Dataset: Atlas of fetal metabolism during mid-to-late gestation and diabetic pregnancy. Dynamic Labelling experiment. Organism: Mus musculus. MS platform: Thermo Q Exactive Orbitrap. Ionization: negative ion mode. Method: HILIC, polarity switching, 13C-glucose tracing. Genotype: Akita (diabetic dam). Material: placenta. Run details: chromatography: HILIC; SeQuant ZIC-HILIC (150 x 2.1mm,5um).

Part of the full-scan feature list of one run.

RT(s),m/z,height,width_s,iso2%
592,185.9630,1.3e4,590,-
592,358.8491,1.2e4,13,-
592,229.0705,9.4e3,24,-
596,158.9329,1.8e5,20,-
596,252.9134,1.6e5,13,-
596,554.1203,1.5e5,14,-
596,224.9049,1.4e5,24,-
596,319.5649,1.2e5,14,-
596,139.0054,1.1e5,45,-
596,194.9259,6.2e4,13,-
596,243.0609,5.8e4,14,-
596,98.9627,5.6e4,17,-
596,270.9242,4.7e4,13,-
596,97.9579,4.3e4,17,-
596,238.8995,4.3e4,27,-
596,234.9122,4.0e4,27,-
596,134.9143,3.8e4,20,-
596,260.8816,3.7e4,31,-
596,265.1468,2.9e4,629,-
596,218.9038,2.4e4,13,-
596,120.9362,2.4e4,17,-
596,286.0024,2.1e4,13,-
596,246.9905,2.1e4,13,-
596,300.8739,2.1e4,20,-
596,199.0055,2.0e4,121,-
596,136.9898,1.8e4,76,-
596,215.0546,1.5e4,83,-
596,218.9429,1.4e4,13,-
596,205.1583,1.1e4,500,-
596,236.9866,1.0e4,13,-
599,353.0027,1.5e5,17,-
599,264.8978,6.1e4,24,-
599,247.0559,4.4e4,17,-
599,395.0858,3.3e4,17,-
599,229.0452,3.2e4,17,-
599,236.9104,3.0e4,20,-
599,336.8970,2.9e4,195,-
599,258.8926,2.6e4,20,-
599,330.8693,2.5e4,20,-
599,849.2457,2.2e4,20,-
599,240.8790,2.2e4,20,-
599,411.0877,2.1e4,14,-
599,343.0623,1.6e4,94,-
599,205.0340,1.4e4,38,-
603,221.1170,8.8e3,17,-
606,304.8995,3.9e4,164,-
606,198.9350,3.3e4,148,-
606,173.1279,2.5e4,14,-
606,280.8809,1.9e4,141,-
606,220.9171,1.7e4,164,-
606,167.9428,1.4e4,151,-
606,307.1497,1.4e4,62,-
606,300.8833,1.3e4,76,-
606,347.9860,1.2e4,164,-
606,267.9568,1.1e4,42,-
609,224.9144,9.8e4,168,-
609,264.9071,4.7e4,168,-
609,94.9761,4.2e4,73,-
609,258.9021,2.1e4,171,-
609,238.9277,2.0e4,141,-
609,307.9936,1.9e4,171,-
609,240.8882,1.8e4,168,-
609,174.9604,1.6e4,28,-
609,236.9201,1.6e4,164,-
609,209.0893,1.2e4,31,-
609,330.8787,1.2e4,31,-
609,253.9049,9.9e3,28,-
609,386.8450,9.7e3,28,-
609,327.9836,7.4e3,24,-
613,336.0145,8.4e4,18,-
613,773.1943,3.6e4,14,-
613,370.8707,2.4e4,35,-
613,166.0164,2.1e4,21,-
613,436.8426,1.2e4,28,-
613,298.8944,1.1e4,28,-
613,234.9313,1.0e4,24,-
613,120.9949,6.8e3,28,-
616,275.0163,6.0e4,18,-
616,989.3159,5.3e4,21,-
616,625.1834,5.2e4,18,-
616,929.2952,1.3e4,31,-
616,111.0435,9.4e3,38,-
616,145.0126,8.9e3,21,-
620,648.0306,1.0e5,14,-
620,304.5400,9.2e4,14,-
620,303.0349,9.1e4,14,-
620,220.5035,5.1e4,14,-
620,670.0125,5.0e4,14,-
620,629.0589,3.9e4,14,-
620,632.0691,3.0e4,14,-
620,691.9941,2.3e4,14,-
620,654.0511,2.0e4,14,-
620,137.0227,9.8e3,130,-
620,119.0333,9.0e3,126,-
620,386.1801,8.1e3,28,-
620,162.0473,7.9e3,21,-
620,116.9193,7.9e3,28,-
620,135.0547,7.8e3,24,-
620,122.0313,6.9e3,21,-
620,144.0650,6.6e3,24,-
